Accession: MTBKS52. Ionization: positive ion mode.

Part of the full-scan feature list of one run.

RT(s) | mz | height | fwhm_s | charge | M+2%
1122 | 186.958 | 3.1e1 | 7 | - | -
1122 | 139.036 | 3.0e0 | 4 | - | -
1122 | 135.947 | 2.6e1 | 4 | - | -
1122 | 154.969 | 8.1e0 | 4 | - | -
1124 | 124.949 | 3.0e0 | 5 | - | -
1124 | 144.936 | 4.1e0 | 5 | - | -
1124 | 128.026 | 2.0e0 | 3 | - | -
1125 | 156.971 | 1.1e1 | 3 | - | -
1125 | 306.901 | 4.1e0 | 5 | - | -
1125 | 139.968 | 3.3e1 | 7 | - | -
1125 | 304.895 | 9.1e0 | 5 | - | -
1125 | 112.958 | 8.1e0 | 5 | - | -
1125 | 102.090 | 7.8e0 | 7 | - | -
1125 | 153.945 | 3.0e0 | 3 | - | -
1126 | 241.893 | 1.7e1 | 4 | - | -
1126 | 125.966 | 4.9e0 | 2 | - | -
1128 | 144.947 | 4.1e0 | 4 | - | -
1128 | 258.887 | 3.5e1 | 10 | - | -
1129 | 101.963 | 3.0e0 | 4 | - | -
1130 | 114.964 | 1.5e1 | 5 | - | -
1130 | 249.061 | 4.1e0 | 4 | - | -
1131 | 262.857 | 1.1e1 | 5 | - | -
1131 | 281.052 | 6.1e0 | 5 | - | -
1132 | 135.947 | 2.9e1 | 6 | - | -
1132 | 408.799 | 1.2e1 | 5 | - | -
1132 | 154.976 | 1.1e1 | 5 | - | -
1132 | 151.967 | 4.1e0 | 2 | - | -
1132 | 117.937 | 2.3e1 | 5 | - | -
1132 | 137.957 | 6.1e0 | 5 | - | -
1132 | 224.079 | 2.0e0 | 4 | - | -
1133 | 161.943 | 4.1e0 | 4 | - | -
1133 | 139.970 | 2.5e1 | 6 | - | -
1134 | 274.902 | 2.0e0 | 5 | - | -
1134 | 130.971 | 3.6e1 | 5 | - | -
1134 | 133.947 | 3.0e0 | 4 | - | -
1134 | 125.961 | 2.0e0 | 4 | - | -
1135 | 265.878 | 2.0e0 | 4 | - | -
1136 | 408.793 | 1.3e1 | 9 | - | -
1136 | 115.974 | 5.1e0 | 4 | - | -
1136 | 149.025 | 3.0e0 | 5 | - | -
1136 | 476.727 | 2.0e0 | 5 | - | -
1137 | 101.942 | 4.9e0 | 5 | - | -
1137 | 101.967 | 8.1e0 | 5 | - | -
1138 | 107.950 | 1.7e1 | 9 | - | -
1138 | 145.962 | 1.1e1 | 3 | - | -
1138 | 100.929 | 7.1e0 | 6 | - | -
1138 | 410.790 | 5.1e0 | 4 | - | -
1138 | 143.960 | 3.5e1 | 8 | - | -
1138 | 107.955 | 1.9e1 | 5 | - | -
1139 | 126.961 | 4.1e0 | 4 | - | -
1139 | 117.939 | 3.5e1 | 9 | - | -
1139 | 100.935 | 1.3e1 | 11 | - | -
1139 | 291.847 | 3.0e0 | 5 | - | -
1140 | 154.972 | 5.1e0 | 4 | - | -
1141 | 142.971 | 2.4e1 | 7 | - | -
1141 | 186.962 | 3.1e1 | 3 | - | -
1141 | 182.967 | 1.5e1 | 3 | - | -
1142 | 241.891 | 1.6e1 | 5 | - | -
1142 | 112.956 | 6.1e0 | 3 | - | -
1142 | 148.967 | 2.0e0 | 3 | - | -
1143 | 105.937 | 3.0e0 | 6 | - | -
1144 | 236.947 | 4.1e0 | 3 | - | -
1144 | 290.886 | 4.1e0 | 4 | - | -
1144 | 129.969 | 3.0e0 | 6 | - | -
1144 | 117.935 | 3.3e1 | 3 | - | -
1144 | 114.971 | 1.3e1 | 6 | - | -
1144 | 137.974 | 5.1e0 | 3 | - | -
1146 | 130.967 | 2.9e1 | 4 | - | -
1146 | 262.868 | 1.3e1 | 6 | - | -
1146 | 159.961 | 1.2e1 | 5 | - | -
1146 | 111.023 | 4.1e0 | 5 | - | -
1147 | 140.959 | 5.1e0 | 4 | - | -
1147 | 119.945 | 4.1e0 | 3 | - | -
1147 | 409.791 | 4.1e0 | 6 | - | -
1148 | 112.959 | 6.1e0 | 8 | - | -
1149 | 111.963 | 6.1e0 | 4 | - | -
1149 | 142.963 | 1.7e1 | 9 | - | -
1150 | 114.968 | 8.1e0 | 7 | - | -
1150 | 139.965 | 2.1e1 | 10 | - | -
1151 | 118.947 | 3.2e1 | 6 | - | -
1151 | 163.942 | 1.9e1 | 11 | - | -
1151 | 242.883 | 5.1e0 | 4 | - | -
1151 | 218.876 | 3.0e0 | 4 | - | -
1152 | 130.970 | 3.1e1 | 7 | - | -
1152 | 100.932 | 7.1e0 | 4 | - | -
1152 | 149.950 | 4.1e0 | 5 | - | -
1152 | 102.096 | 6.1e0 | 8 | - | -
1153 | 186.962 | 3.3e1 | 6 | - | -
1153 | 414.740 | 3.0e0 | 5 | - | -
1154 | 117.937 | 3.2e1 | 24 | - | -
1154 | 114.952 | 4.5e0 | 6 | - | -
1154 | 111.028 | 4.1e0 | 8 | - | -
1155 | 135.948 | 3.7e1 | 29 | - | -
1155 | 107.951 | 1.4e1 | 5 | - | -
1155 | 140.965 | 1.3e1 | 6 | - | -
1155 | 183.965 | 3.0e0 | 6 | - | -
1156 | 144.959 | 5.1e0 | 5 | - | -
1156 | 420.797 | 3.0e0 | 6 | - | -
1157 | 102.015 | 3.0e0 | 6 | - | -
1157 | 124.963 | 2.0e0 | 4 | - | -
1158 | 195.915 | 7.1e0 | 3 | - | -
1158 | 129.957 | 2.0e0 | 4 | - | -
1159 | 408.807 | 1.2e1 | 4 | - | -
1159 | 186.961 | 3.1e1 | 5 | - | -
1160 | 258.887 | 1.5e1 | 10 | - | -
1160 | 108.962 | 3.1e0 | 4 | - | -
1160 | 136.955 | 5.1e0 | 4 | - | -
1160 | 112.955 | 4.1e0 | 6 | - | -
1161 | 182.971 | 1.0e1 | 4 | - | -
1161 | 118.948 | 3.2e1 | 6 | - | -
1161 | 140.960 | 5.2e0 | 3 | - | -
1162 | 146.942 | 1.6e1 | 4 | - | -
1162 | 107.948 | 1.4e1 | 3 | - | -
1162 | 139.020 | 3.0e0 | 5 | - | -
1163 | 164.952 | 3.0e0 | 4 | - | -
1163 | 246.864 | 1.1e1 | 5 | - | -
1163 | 102.026 | 2.0e0 | 2 | - | -
1164 | 185.987 | 5.1e0 | 3 | - | -
1164 | 101.046 | 2.0e0 | 5 | - | -
1164 | 107.953 | 1.6e1 | 6 | - | -
1164 | 184.996 | 6.1e0 | 5 | - | -
1165 | 106.991 | 6.1e0 | 4 | - | -
1167 | 418.773 | 2.0e0 | 4 | - | -
